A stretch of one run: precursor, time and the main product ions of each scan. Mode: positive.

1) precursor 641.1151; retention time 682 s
pk 117.091 531; pk 157.122 197; pk 175.133 380; pk 186.124 336; pk 233.175 274; pk 313.199 291; pk 331.209 236; pk 351.226 325; pk 371.239 276; pk 380.245 537; pk 380.749 217; pk 389.251 713; pk 409.267 752; pk 409.769 334; pk 438.288 816; pk 438.789 377; pk 447.294 1000; pk 448.296 220; pk 467.310 683; pk 467.811 330; pk 496.329 459; pk 496.832 243; pk 505.335 772; pk 506.341 187; pk 525.352 313; pk 554.370 204; pk 563.378 647; pk 621.419 582

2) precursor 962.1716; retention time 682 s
pk 99.080 10; pk 117.091 19; pk 157.104 14; pk 157.122 18; pk 175.133 15; pk 186.124 18; pk 233.175 11; pk 389.251 17; pk 447.294 27; pk 505.335 28; pk 563.378 34; pk 564.380 11; pk 621.419 34; pk 622.423 14; pk 679.462 40; pk 680.464 19; pk 737.504 36; pk 738.507 19; pk 795.545 33; pk 796.548 18; pk 853.586 23; pk 854.592 14; pk 911.630 18; pk 912.638 11; pk 958.689 20; pk 959.190 13; pk 960.666 1000; pk 962.171 238

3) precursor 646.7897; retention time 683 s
pk 117.091 429; pk 175.133 299; pk 186.124 222; pk 313.200 251; pk 331.210 266; pk 351.225 260; pk 371.240 264; pk 380.246 502; pk 389.251 712; pk 409.267 643; pk 409.769 343; pk 438.288 745; pk 438.790 372; pk 447.293 1000; pk 448.297 266; pk 467.309 728; pk 467.812 334; pk 496.330 542; pk 496.831 238; pk 505.335 807; pk 506.338 257; pk 525.351 306; pk 525.852 222; pk 554.370 211; pk 563.377 792; pk 564.381 233; pk 621.420 938; pk 622.421 289

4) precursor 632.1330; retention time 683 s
pk 59.052 93; pk 87.044 274; pk 99.081 242; pk 108.086 1000; pk 115.075 296; pk 117.091 619; pk 137.106 444; pk 157.122 452; pk 166.127 360; pk 175.133 556; pk 186.124 117; pk 195.149 214; pk 233.174 284; pk 291.216 113; pk 306.279 86; pk 371.240 103; pk 389.251 293; pk 429.282 126; pk 447.292 407; pk 448.298 112; pk 505.336 408; pk 506.338 126; pk 545.369 113; pk 563.379 290; pk 564.380 99; pk 621.421 323; pk 622.422 92; pk 629.093 170

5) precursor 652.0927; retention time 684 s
pk 648.107 60; pk 648.442 734; pk 648.776 1000; pk 649.110 612; pk 649.445 198; pk 649.778 57; pk 650.111 20

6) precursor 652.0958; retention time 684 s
pk 648.108 68; pk 648.442 776; pk 648.776 1000; pk 649.110 600; pk 649.445 202; pk 649.778 69; pk 650.112 16

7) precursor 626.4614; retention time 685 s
pk 87.045 41; pk 99.081 41; pk 101.095 17; pk 108.085 36; pk 115.077 54; pk 117.092 135; pk 175.131 75; pk 233.177 51; pk 331.950 17; pk 476.999 25; pk 477.989 23; pk 478.988 39; pk 540.003 38; pk 541.011 110; pk 559.023 75; pk 560.022 23; pk 622.035 46; pk 623.033 1000; pk 624.033 294

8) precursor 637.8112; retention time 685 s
pk 117.091 599; pk 157.103 265; pk 157.123 239; pk 175.132 497; pk 186.124 243; pk 233.176 244; pk 313.198 323; pk 331.209 286; pk 351.225 428; pk 371.241 284; pk 380.246 577; pk 380.748 301; pk 389.252 818; pk 409.267 785; pk 409.769 344; pk 438.288 898; pk 438.790 377; pk 447.294 1000; pk 448.298 246; pk 467.309 798; pk 467.814 363; pk 496.329 594; pk 496.830 235; pk 505.335 769; pk 525.354 303; pk 525.854 201; pk 563.378 608; pk 621.419 528

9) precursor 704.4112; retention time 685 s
pk 603.532 13; pk 648.015 22; pk 648.105 902; pk 648.217 15; pk 648.441 1000; pk 648.620 15; pk 648.774 565; pk 649.109 265; pk 649.447 105; pk 649.787 35; pk 701.462 14

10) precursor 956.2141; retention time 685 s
pk 99.080 359; pk 115.075 217; pk 117.091 743; pk 157.103 361; pk 157.123 469; pk 175.133 637; pk 186.124 569; pk 206.139 231; pk 215.147 300; pk 233.174 515; pk 244.165 254; pk 273.188 207; pk 389.252 489; pk 447.293 630; pk 505.335 658; pk 563.378 806; pk 564.379 206; pk 621.419 956; pk 622.424 281; pk 679.461 1000; pk 680.467 349; pk 737.505 908; pk 738.506 406; pk 795.543 862; pk 796.547 356; pk 853.589 682; pk 854.590 251; pk 911.628 428

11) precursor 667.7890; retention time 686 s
pk 117.090 48; pk 186.124 38; pk 195.087 29; pk 232.115 34; pk 351.222 30; pk 371.239 28; pk 380.249 65; pk 380.739 26; pk 389.251 64; pk 409.268 58; pk 409.777 36; pk 429.285 28; pk 438.288 65; pk 438.790 46; pk 447.289 48; pk 467.309 62; pk 467.806 33; pk 496.331 51; pk 496.834 29; pk 505.338 63; pk 525.349 30; pk 563.377 46; pk 621.417 64; pk 648.108 141; pk 648.443 151; pk 648.781 103; pk 649.111 51; pk 667.788 1000

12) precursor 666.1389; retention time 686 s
pk 117.091 450; pk 175.133 314; pk 195.087 236; pk 233.175 268; pk 313.199 260; pk 351.227 378; pk 371.240 311; pk 380.246 492; pk 389.252 539; pk 409.266 625; pk 409.768 335; pk 438.289 717; pk 438.787 255; pk 447.293 704; pk 448.293 269; pk 467.308 636; pk 467.809 306; pk 496.333 622; pk 496.834 279; pk 505.339 587; pk 525.353 439; pk 525.849 292; pk 563.379 659; pk 621.422 653; pk 622.424 296; pk 648.107 825; pk 648.443 1000; pk 648.779 419

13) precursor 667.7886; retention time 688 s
pk 117.091 36; pk 175.133 23; pk 186.124 21; pk 313.197 19; pk 342.219 20; pk 351.226 25; pk 371.241 19; pk 380.247 47; pk 389.252 59; pk 409.266 50; pk 409.771 20; pk 438.288 44; pk 438.790 26; pk 447.293 69; pk 467.305 53; pk 467.808 28; pk 496.330 49; pk 496.831 23; pk 505.337 41; pk 525.351 24; pk 554.373 19; pk 563.378 40; pk 621.418 54; pk 622.425 21; pk 648.106 48; pk 648.443 44; pk 648.774 22; pk 667.789 1000

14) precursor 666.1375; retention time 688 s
pk 117.091 545; pk 175.132 371; pk 186.123 410; pk 233.176 384; pk 273.187 247; pk 313.199 345; pk 331.210 255; pk 351.224 371; pk 380.248 816; pk 389.252 791; pk 409.268 844; pk 409.770 489; pk 429.287 282; pk 438.290 1000; pk 438.791 529; pk 447.295 838; pk 467.310 855; pk 467.812 359; pk 496.328 494; pk 496.831 389; pk 505.337 857; pk 525.353 451; pk 525.853 316; pk 563.377 855; pk 621.422 685; pk 622.421 260; pk 648.108 583; pk 648.445 321

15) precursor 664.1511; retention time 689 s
pk 117.091 480; pk 175.132 387; pk 186.124 385; pk 233.175 272; pk 313.200 293; pk 331.209 266; pk 351.225 269; pk 371.240 284; pk 380.246 572; pk 380.751 248; pk 389.252 826; pk 409.267 712; pk 409.769 396; pk 438.288 733; pk 438.791 392; pk 447.293 1000; pk 467.308 787; pk 467.811 452; pk 496.331 633; pk 496.832 362; pk 505.336 779; pk 506.342 268; pk 525.350 367; pk 525.857 285; pk 554.374 298; pk 563.377 708; pk 621.420 808; pk 622.423 256

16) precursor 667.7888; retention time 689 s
pk 117.091 25; pk 175.132 15; pk 186.123 14; pk 313.198 17; pk 331.210 16; pk 351.227 18; pk 371.242 17; pk 380.247 42; pk 380.748 17; pk 389.252 46; pk 409.267 46; pk 409.768 19; pk 438.287 47; pk 438.788 25; pk 447.293 58; pk 448.300 14; pk 467.309 46; pk 467.810 24; pk 496.330 33; pk 496.832 21; pk 505.335 45; pk 525.351 32; pk 525.851 16; pk 554.372 16; pk 563.379 44; pk 621.419 50; pk 622.425 18; pk 667.789 1000

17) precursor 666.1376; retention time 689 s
pk 117.091 421; pk 175.133 379; pk 186.124 308; pk 233.176 240; pk 313.200 285; pk 331.208 285; pk 351.225 293; pk 371.241 295; pk 380.246 633; pk 389.251 827; pk 409.266 877; pk 409.768 328; pk 438.288 833; pk 438.789 478; pk 447.293 1000; pk 448.298 253; pk 467.308 758; pk 467.811 418; pk 496.330 701; pk 496.832 342; pk 505.336 939; pk 506.340 228; pk 525.351 362; pk 554.371 318; pk 563.377 860; pk 583.392 239; pk 621.420 950; pk 622.423 294

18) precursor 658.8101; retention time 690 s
pk 117.091 505; pk 157.104 241; pk 175.133 422; pk 186.125 295; pk 233.175 247; pk 313.201 212; pk 342.219 186; pk 351.226 357; pk 371.242 299; pk 380.244 607; pk 380.748 210; pk 389.251 466; pk 409.268 628; pk 409.772 259; pk 438.287 1000; pk 438.789 369; pk 447.292 759; pk 448.297 185; pk 467.309 789; pk 467.812 294; pk 487.323 186; pk 496.331 541; pk 496.832 307; pk 505.334 695; pk 506.338 201; pk 525.351 322; pk 563.375 392; pk 621.420 414

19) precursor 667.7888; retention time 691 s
pk 117.091 26; pk 175.133 17; pk 186.124 17; pk 313.198 20; pk 351.224 20; pk 371.241 17; pk 380.247 41; pk 380.748 14; pk 389.251 40; pk 409.267 53; pk 409.770 25; pk 438.288 59; pk 438.791 34; pk 447.294 59; pk 448.295 14; pk 467.309 50; pk 467.811 28; pk 496.330 42; pk 496.832 24; pk 505.335 50; pk 525.350 30; pk 525.852 16; pk 554.372 21; pk 563.377 43; pk 564.382 14; pk 621.417 50; pk 622.423 20; pk 667.789 1000

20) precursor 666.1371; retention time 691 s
pk 117.091 448; pk 175.132 368; pk 186.124 400; pk 233.176 253; pk 313.198 321; pk 331.209 326; pk 351.226 342; pk 371.241 278; pk 380.247 507; pk 380.746 260; pk 389.252 784; pk 409.267 852; pk 409.768 355; pk 438.288 1000; pk 438.788 432; pk 447.294 974; pk 467.310 680; pk 467.811 410; pk 496.331 672; pk 496.833 337; pk 505.335 988; pk 506.338 274; pk 525.351 438; pk 554.371 322; pk 563.378 796; pk 564.380 280; pk 621.419 979; pk 622.420 272

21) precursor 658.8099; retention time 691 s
pk 117.091 607; pk 157.103 288; pk 157.121 229; pk 175.132 364; pk 186.124 333; pk 233.176 280; pk 313.197 426; pk 331.211 227; pk 351.225 330; pk 371.240 298; pk 380.246 782; pk 389.252 746; pk 409.267 946; pk 409.769 450; pk 438.288 944; pk 438.788 422; pk 447.294 1000; pk 448.297 245; pk 467.309 831; pk 467.810 405; pk 496.329 583; pk 496.833 394; pk 505.334 718; pk 506.339 234; pk 525.350 464; pk 554.372 272; pk 563.376 484; pk 621.420 386

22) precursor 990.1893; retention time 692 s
pk 99.080 21; pk 117.091 35; pk 157.122 25; pk 175.132 30; pk 186.124 34; pk 215.145 18; pk 233.175 20; pk 389.251 27; pk 447.296 44; pk 505.337 48; pk 563.376 54; pk 621.419 58; pk 622.420 23; pk 679.460 57; pk 680.465 19; pk 737.504 59; pk 738.509 24; pk 795.543 61; pk 796.546 23; pk 853.587 47; pk 854.590 22; pk 911.630 34; pk 912.637 18; pk 969.673 19; pk 987.208 35; pk 987.714 41; pk 988.215 29; pk 990.188 1000

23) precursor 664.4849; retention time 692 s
pk 117.090 424; pk 175.132 350; pk 186.124 294; pk 233.174 254; pk 313.199 258; pk 331.209 248; pk 351.224 329; pk 371.241 323; pk 380.245 562; pk 380.748 270; pk 389.252 696; pk 409.267 830; pk 409.770 338; pk 438.288 759; pk 438.790 417; pk 447.294 1000; pk 467.308 757; pk 467.811 440; pk 496.330 603; pk 496.831 372; pk 505.335 810; pk 506.340 219; pk 525.351 472; pk 525.852 237; pk 554.372 336; pk 563.376 693; pk 621.419 840; pk 622.423 241

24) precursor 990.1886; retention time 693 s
pk 99.081 18; pk 117.091 38; pk 157.106 17; pk 157.121 25; pk 175.132 32; pk 186.124 36; pk 215.147 21; pk 233.174 17; pk 389.252 27; pk 447.293 36; pk 505.336 41; pk 563.377 44; pk 621.418 54; pk 622.423 18; pk 679.460 55; pk 680.468 21; pk 737.502 61; pk 738.508 21; pk 795.544 60; pk 796.549 20; pk 853.585 39; pk 854.590 18; pk 911.628 27; pk 969.672 20; pk 987.210 30; pk 987.713 42; pk 988.213 21; pk 990.188 1000

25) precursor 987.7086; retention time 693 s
pk 99.081 350; pk 115.075 257; pk 117.091 700; pk 157.104 293; pk 157.122 543; pk 175.133 710; pk 186.124 543; pk 206.139 224; pk 215.146 244; pk 233.175 487; pk 244.167 362; pk 389.255 366; pk 447.295 624; pk 505.337 648; pk 563.377 666; pk 621.422 903; pk 622.423 302; pk 679.461 975; pk 680.466 337; pk 737.503 1000; pk 738.505 391; pk 795.544 900; pk 796.550 369; pk 853.585 636; pk 854.588 359; pk 911.629 422; pk 969.675 335; pk 987.708 677

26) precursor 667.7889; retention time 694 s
pk 117.091 20; pk 175.132 15; pk 186.124 14; pk 313.199 15; pk 331.210 12; pk 351.226 15; pk 371.241 12; pk 380.245 30; pk 389.251 33; pk 409.267 37; pk 409.768 16; pk 438.288 45; pk 438.791 20; pk 447.293 45; pk 448.297 12; pk 467.309 39; pk 467.811 18; pk 496.330 35; pk 496.832 18; pk 505.335 37; pk 506.337 11; pk 525.351 22; pk 525.853 13; pk 554.372 16; pk 563.377 38; pk 621.419 41; pk 622.423 13; pk 667.789 1000

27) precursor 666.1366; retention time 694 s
pk 117.091 519; pk 175.133 367; pk 186.124 327; pk 313.199 276; pk 331.209 272; pk 351.225 317; pk 371.242 293; pk 380.246 576; pk 380.749 300; pk 389.251 775; pk 409.267 798; pk 409.769 349; pk 438.288 868; pk 438.790 379; pk 447.293 1000; pk 448.296 252; pk 467.310 822; pk 467.810 358; pk 496.329 630; pk 496.831 372; pk 505.335 898; pk 506.338 263; pk 525.352 498; pk 525.852 256; pk 554.371 310; pk 563.378 842; pk 621.419 933; pk 622.421 313

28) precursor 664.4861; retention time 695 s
pk 117.091 452; pk 175.133 393; pk 186.123 255; pk 313.199 268; pk 331.210 263; pk 351.225 363; pk 371.240 284; pk 380.246 608; pk 380.747 288; pk 389.251 749; pk 409.267 795; pk 409.771 372; pk 438.287 853; pk 438.790 440; pk 447.293 1000; pk 448.296 222; pk 467.309 795; pk 467.810 451; pk 496.330 611; pk 496.832 349; pk 505.335 804; pk 506.339 233; pk 525.351 405; pk 525.852 245; pk 554.372 279; pk 563.377 707; pk 621.420 777; pk 622.421 257

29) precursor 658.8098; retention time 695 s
pk 117.091 528; pk 175.133 402; pk 186.124 245; pk 233.175 263; pk 313.198 303; pk 331.210 208; pk 342.219 200; pk 351.225 308; pk 371.240 308; pk 380.245 599; pk 380.747 318; pk 389.251 721; pk 409.267 882; pk 409.769 406; pk 438.287 1000; pk 438.789 475; pk 447.293 839; pk 467.309 796; pk 467.811 428; pk 496.330 561; pk 496.831 309; pk 505.335 701; pk 506.340 206; pk 525.351 391; pk 525.853 241; pk 554.370 250; pk 563.378 522; pk 621.418 431

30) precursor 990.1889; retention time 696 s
pk 99.081 20; pk 117.091 31; pk 157.105 21; pk 157.121 23; pk 175.132 27; pk 186.123 28; pk 233.174 16; pk 389.252 27; pk 447.294 35; pk 505.337 43; pk 563.378 45; pk 621.419 58; pk 622.422 21; pk 679.460 57; pk 680.463 21; pk 737.503 61; pk 738.506 25; pk 795.547 53; pk 796.548 25; pk 853.588 40; pk 854.589 18; pk 911.630 31; pk 912.632 16; pk 969.674 19; pk 987.209 27; pk 987.713 44; pk 988.212 28; pk 990.188 1000

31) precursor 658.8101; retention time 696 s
pk 117.091 523; pk 157.104 223; pk 175.133 443; pk 186.124 234; pk 233.175 269; pk 313.199 290; pk 331.208 239; pk 351.225 356; pk 371.241 312; pk 380.247 780; pk 380.750 342; pk 389.252 810; pk 409.267 935; pk 409.768 335; pk 438.288 871; pk 438.790 509; pk 447.294 1000; pk 448.297 231; pk 467.309 797; pk 467.812 424; pk 496.331 690; pk 496.834 355; pk 505.335 649; pk 525.349 420; pk 525.852 215; pk 554.372 292; pk 563.377 466; pk 621.419 435

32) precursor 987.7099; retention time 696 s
pk 99.080 282; pk 115.075 244; pk 117.091 723; pk 157.104 425; pk 157.122 488; pk 175.132 578; pk 186.124 589; pk 215.146 292; pk 233.175 519; pk 244.166 249; pk 389.252 393; pk 447.294 614; pk 505.336 694; pk 563.378 769; pk 621.419 940; pk 622.422 281; pk 679.461 959; pk 680.466 349; pk 737.504 1000; pk 738.506 398; pk 795.545 916; pk 796.548 378; pk 853.587 723; pk 854.592 333; pk 911.630 505; pk 912.632 255; pk 969.670 305; pk 987.711 708

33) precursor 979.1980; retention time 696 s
pk 99.081 302; pk 108.086 186; pk 115.075 321; pk 117.091 1000; pk 157.106 277; pk 157.122 448; pk 175.133 970; pk 186.124 428; pk 206.139 186; pk 215.144 225; pk 233.175 565; pk 244.166 176; pk 291.217 225; pk 389.251 361; pk 447.292 579; pk 505.337 460; pk 563.378 528; pk 621.419 591; pk 679.459 571; pk 680.465 223; pk 737.504 592; pk 738.503 227; pk 795.545 509; pk 796.549 210; pk 853.588 450; pk 854.589 164; pk 911.625 281; pk 969.671 166

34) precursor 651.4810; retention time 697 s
pk 87.045 311; pk 99.079 247; pk 108.086 1000; pk 115.076 407; pk 117.090 813; pk 137.106 585; pk 157.122 431; pk 166.128 430; pk 175.133 661; pk 186.123 242; pk 195.150 190; pk 224.169 126; pk 233.173 477; pk 291.215 210; pk 313.198 157; pk 331.211 207; pk 371.242 126; pk 389.253 415; pk 429.282 170; pk 447.294 494; pk 448.297 123; pk 505.334 442; pk 563.376 348; pk 564.384 154; pk 621.417 266; pk 648.101 252; pk 648.444 196; pk 648.770 174

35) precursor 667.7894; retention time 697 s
pk 117.091 21; pk 157.104 12; pk 175.133 15; pk 186.124 13; pk 313.198 13; pk 331.210 14; pk 351.224 18; pk 371.240 14; pk 380.246 34; pk 380.746 13; pk 389.252 36; pk 409.266 44; pk 409.768 17; pk 438.288 45; pk 438.790 23; pk 447.293 48; pk 467.309 41; pk 467.811 19; pk 496.330 34; pk 496.831 18; pk 505.334 42; pk 525.350 24; pk 525.852 14; pk 554.373 18; pk 563.377 36; pk 621.418 43; pk 622.423 17; pk 667.789 1000

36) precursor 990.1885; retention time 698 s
pk 99.081 17; pk 117.091 29; pk 157.103 20; pk 157.122 23; pk 175.133 22; pk 186.124 27; pk 215.145 15; pk 233.175 17; pk 389.253 23; pk 447.294 32; pk 505.334 34; pk 563.377 41; pk 621.419 49; pk 622.421 18; pk 679.461 54; pk 680.465 19; pk 737.504 54; pk 738.506 22; pk 795.545 52; pk 796.549 21; pk 853.586 37; pk 854.590 16; pk 911.630 28; pk 969.672 17; pk 987.211 24; pk 987.710 39; pk 988.210 23; pk 990.188 1000

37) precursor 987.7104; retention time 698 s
pk 99.080 326; pk 117.091 771; pk 157.105 335; pk 157.121 456; pk 175.133 600; pk 186.124 438; pk 215.146 261; pk 233.174 497; pk 244.166 238; pk 273.187 234; pk 389.252 501; pk 447.295 558; pk 505.335 710; pk 563.377 713; pk 621.419 899; pk 622.422 239; pk 679.461 1000; pk 680.464 355; pk 737.502 913; pk 738.507 409; pk 795.545 870; pk 796.549 334; pk 853.588 642; pk 854.590 316; pk 911.628 541; pk 912.631 252; pk 969.671 328; pk 987.708 667

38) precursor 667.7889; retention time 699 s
pk 117.091 15; pk 157.104 9; pk 175.132 13; pk 186.124 10; pk 313.198 13; pk 331.209 12; pk 351.225 13; pk 371.242 11; pk 380.246 24; pk 389.251 29; pk 409.267 34; pk 409.769 14; pk 438.288 40; pk 438.789 16; pk 447.294 39; pk 467.309 34; pk 467.812 17; pk 496.330 27; pk 496.832 14; pk 505.335 31; pk 506.337 10; pk 525.350 22; pk 525.853 12; pk 554.372 15; pk 563.378 30; pk 621.419 35; pk 622.422 12; pk 667.789 1000

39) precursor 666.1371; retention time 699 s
pk 117.090 435; pk 157.105 244; pk 175.133 351; pk 186.124 377; pk 313.198 282; pk 331.210 262; pk 351.225 302; pk 371.239 269; pk 380.246 611; pk 380.748 277; pk 389.252 680; pk 409.267 788; pk 409.769 401; pk 438.288 923; pk 438.790 456; pk 447.292 1000; pk 467.309 825; pk 467.811 410; pk 496.330 637; pk 496.833 328; pk 505.336 816; pk 525.350 416; pk 525.853 259; pk 554.372 304; pk 563.377 760; pk 564.381 255; pk 621.420 896; pk 622.422 293

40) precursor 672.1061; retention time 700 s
pk 249.063 10; pk 447.295 10; pk 505.338 12; pk 563.370 15; pk 621.418 14; pk 667.455 19; pk 667.791 53; pk 668.124 206; pk 668.458 1000; pk 668.792 734; pk 669.126 321; pk 669.462 93; pk 669.797 23

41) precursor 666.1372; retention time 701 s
pk 117.091 451; pk 157.104 252; pk 175.133 321; pk 186.124 302; pk 313.200 326; pk 331.210 239; pk 351.224 299; pk 371.241 340; pk 380.246 606; pk 380.748 249; pk 389.251 788; pk 409.267 755; pk 409.769 362; pk 438.288 910; pk 438.792 439; pk 447.293 1000; pk 467.309 859; pk 467.812 449; pk 496.329 673; pk 496.832 358; pk 505.335 879; pk 525.351 471; pk 525.854 290; pk 554.373 330; pk 563.378 880; pk 564.382 251; pk 621.420 968; pk 622.422 331

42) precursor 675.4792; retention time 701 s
pk 99.081 182; pk 108.085 217; pk 117.090 389; pk 157.104 217; pk 175.132 426; pk 186.123 200; pk 249.067 208; pk 307.107 217; pk 309.098 194; pk 331.214 182; pk 367.149 183; pk 389.250 542; pk 390.257 198; pk 409.263 180; pk 438.284 269; pk 447.293 675; pk 467.305 292; pk 505.340 641; pk 506.341 293; pk 525.356 183; pk 563.379 659; pk 564.385 248; pk 621.412 493; pk 622.423 214; pk 672.780 731; pk 673.114 1000; pk 673.452 943; pk 673.778 373

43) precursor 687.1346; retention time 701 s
pk 117.091 29; pk 175.133 30; pk 186.125 27; pk 233.177 31; pk 351.227 30; pk 371.242 39; pk 380.247 68; pk 389.251 60; pk 409.268 82; pk 438.290 79; pk 438.793 43; pk 447.295 83; pk 467.310 57; pk 467.815 30; pk 496.327 74; pk 496.830 24; pk 505.336 64; pk 525.347 36; pk 554.369 29; pk 563.374 40; pk 621.422 57; pk 667.452 633; pk 667.788 642; pk 668.122 349; pk 668.458 157; pk 668.801 39; pk 679.465 73; pk 687.136 1000

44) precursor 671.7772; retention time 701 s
pk 667.455 25; pk 667.788 140; pk 668.123 1000; pk 668.458 875; pk 668.792 478; pk 669.126 119; pk 669.462 38

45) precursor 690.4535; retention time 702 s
pk 261.130 12; pk 447.292 12; pk 563.376 15; pk 575.505 12; pk 621.420 15; pk 667.351 12; pk 667.455 571; pk 667.608 14; pk 667.658 18; pk 667.790 710; pk 667.971 12; pk 668.124 488; pk 668.457 222; pk 668.793 61; pk 669.127 25; pk 686.444 12; pk 686.802 509; pk 686.944 14; pk 687.136 1000; pk 687.299 14; pk 687.354 13; pk 687.471 900; pk 687.565 15; pk 687.608 17; pk 687.805 387; pk 688.138 185; pk 688.477 40; pk 688.813 19

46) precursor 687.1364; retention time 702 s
pk 117.092 29; pk 233.175 31; pk 351.229 18; pk 371.241 23; pk 380.246 28; pk 389.252 55; pk 409.268 56; pk 409.770 30; pk 438.289 55; pk 438.793 32; pk 447.292 67; pk 467.310 76; pk 467.809 26; pk 496.331 54; pk 496.830 22; pk 505.337 43; pk 525.350 20; pk 554.370 27; pk 563.378 46; pk 621.415 52; pk 667.454 275; pk 667.790 273; pk 668.122 149; pk 668.456 65; pk 668.791 32; pk 679.461 46; pk 680.466 32; pk 687.136 1000

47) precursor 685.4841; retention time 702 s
pk 117.091 186; pk 175.133 157; pk 186.124 135; pk 313.199 154; pk 342.219 123; pk 380.246 268; pk 389.251 272; pk 409.268 234; pk 409.767 156; pk 438.286 396; pk 438.790 178; pk 447.291 338; pk 448.293 118; pk 467.312 271; pk 467.814 211; pk 496.330 266; pk 496.832 150; pk 505.334 297; pk 525.354 262; pk 554.365 121; pk 563.374 267; pk 621.422 356; pk 667.453 870; pk 667.787 1000; pk 668.126 367; pk 668.458 158; pk 679.464 349; pk 680.465 129

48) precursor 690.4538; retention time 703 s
pk 667.454 310; pk 667.789 324; pk 668.124 221; pk 668.459 110; pk 668.791 40; pk 669.128 15; pk 686.802 455; pk 687.136 1000; pk 687.472 883; pk 687.581 12; pk 687.691 11; pk 687.806 375; pk 688.137 158; pk 688.473 42; pk 688.796 12

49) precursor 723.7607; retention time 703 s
pk 667.051 12; pk 667.228 13; pk 667.456 861; pk 667.619 13; pk 667.788 1000; pk 667.887 21; pk 668.021 24; pk 668.124 549; pk 668.459 252; pk 668.712 16; pk 668.790 107; pk 669.121 26; pk 669.455 14; pk 685.439 58; pk 686.440 29; pk 687.129 12; pk 720.490 14

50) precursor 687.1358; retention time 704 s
pk 117.091 28; pk 175.133 24; pk 186.124 22; pk 380.247 41; pk 389.251 44; pk 409.267 57; pk 409.768 21; pk 438.288 55; pk 438.792 33; pk 447.295 52; pk 467.308 56; pk 467.811 34; pk 496.330 46; pk 496.832 25; pk 505.334 42; pk 525.350 35; pk 525.852 21; pk 554.373 23; pk 563.378 41; pk 621.417 44; pk 667.456 88; pk 667.789 77; pk 668.124 37; pk 668.456 25; pk 679.461 46; pk 680.465 21; pk 685.438 45; pk 687.136 1000

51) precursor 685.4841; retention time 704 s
pk 117.091 383; pk 157.103 317; pk 175.132 351; pk 342.220 306; pk 351.226 370; pk 380.246 723; pk 389.250 745; pk 409.269 857; pk 409.770 338; pk 438.289 958; pk 438.789 520; pk 447.295 958; pk 467.308 913; pk 467.812 380; pk 496.332 797; pk 496.835 449; pk 505.338 765; pk 525.352 549; pk 525.853 280; pk 554.372 308; pk 563.378 773; pk 621.419 884; pk 622.424 331; pk 667.454 898; pk 667.790 701; pk 668.125 358; pk 679.461 1000; pk 680.466 351

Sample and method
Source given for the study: food metagenome
MS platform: maXis
Preparation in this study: Ethanol extraction of food samples; C18 reversed-phase UHPLC on a Bruker maXis Impact, positive-mode LC-MS/MS.
Food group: Mixed_seeds
Method: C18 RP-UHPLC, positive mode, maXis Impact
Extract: ethanol
Material: small bird diets 75
Dataset: GFOP - Food - Plate15 grain
